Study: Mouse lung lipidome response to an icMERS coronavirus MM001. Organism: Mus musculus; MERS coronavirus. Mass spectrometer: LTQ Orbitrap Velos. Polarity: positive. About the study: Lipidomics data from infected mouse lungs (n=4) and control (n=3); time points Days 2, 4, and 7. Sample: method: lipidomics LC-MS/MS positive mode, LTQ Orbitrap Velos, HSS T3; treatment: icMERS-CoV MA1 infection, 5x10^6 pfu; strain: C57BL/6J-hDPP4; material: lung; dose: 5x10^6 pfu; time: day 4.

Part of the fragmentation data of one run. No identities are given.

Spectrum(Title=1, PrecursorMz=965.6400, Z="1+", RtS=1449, masses=[483.436,484.426,482.484,465.444,464.421,466.423,342.376,341.390,947.734], heights=[100,69,69,21,17,14,12,10,7])

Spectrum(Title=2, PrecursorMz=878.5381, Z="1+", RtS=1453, masses=[860.637,718.518,688.515,726.552,732.564,689.521,646.588,660.586,184.019,594.426,714.537,819.722,842.629,700.506,844.758,634.535,662.503,734.552], heights=[100,62,38,30,29,29,22,21,17,13,8,8,7,6,6,5,5,5])

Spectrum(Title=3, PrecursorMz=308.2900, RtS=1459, masses=[290.325,220.255,97.107,206.241,234.258,164.171,192.238,152.163,166.188,182.206,147.175,133.141,138.143,150.151,189.213,266.321,272.320,153.071], heights=[100,31,24,23,22,20,18,15,13,12,11,9,8,8,7,5,4,4])

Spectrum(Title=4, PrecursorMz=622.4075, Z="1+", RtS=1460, masses=[184.033,622.403,604.513,481.423,566.341,605.523,562.505,563.363], heights=[100,44,11,8,5,4,3,3])

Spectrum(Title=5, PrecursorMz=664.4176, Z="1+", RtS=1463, masses=[184.109,608.531,646.494,523.483,607.564,184.841,647.658,606.624], heights=[100,22,11,5,5,4,3,2])

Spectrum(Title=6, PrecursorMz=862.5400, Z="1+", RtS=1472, masses=[844.679,726.511,718.577,184.069,732.567,828.791,660.628,688.523,826.787,646.603,721.695,689.587,677.762,762.584,744.666,702.618,408.328,845.646], heights=[100,30,28,17,15,14,11,11,10,9,9,8,8,7,7,6,6,6])

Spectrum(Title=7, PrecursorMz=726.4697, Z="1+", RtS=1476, masses=[184.065,708.657,667.569,666.599,628.707,585.598,709.638,668.666,707.838,184.845,627.755,690.610,543.630,622.511,691.643,650.572], heights=[100,12,11,9,6,4,4,4,4,4,3,3,3,2,2,2])

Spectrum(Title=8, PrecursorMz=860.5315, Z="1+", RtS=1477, masses=[842.717,660.571,824.733,646.533,634.514,675.701,184.065,719.610,594.591,689.576,842.063,801.611,718.650,828.558,756.604,700.657,843.794,742.616], heights=[100,20,19,16,14,14,11,7,5,5,4,4,4,4,4,4,3,3])

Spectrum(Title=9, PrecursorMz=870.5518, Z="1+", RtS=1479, masses=[852.695,834.715,811.641,836.721,184.095,685.692,729.647,853.762,818.681,782.756,496.395], heights=[100,14,10,9,8,7,4,3,3,3,2])

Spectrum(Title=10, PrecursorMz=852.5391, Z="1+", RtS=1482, masses=[834.651,816.681,793.583,184.039,780.743,711.609,835.509,364.288,843.801], heights=[100,23,12,7,4,4,4,4,2])

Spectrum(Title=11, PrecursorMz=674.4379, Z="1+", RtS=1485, masses=[184.122,656.627,657.565,615.481,533.606,616.456,642.577,639.622,655.877], heights=[100,12,8,8,3,3,3,2,2])

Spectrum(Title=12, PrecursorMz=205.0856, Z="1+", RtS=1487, masses=[205.086,121.101,135.117,147.914,139.091,106.938], heights=[100,90,62,47,45,43])
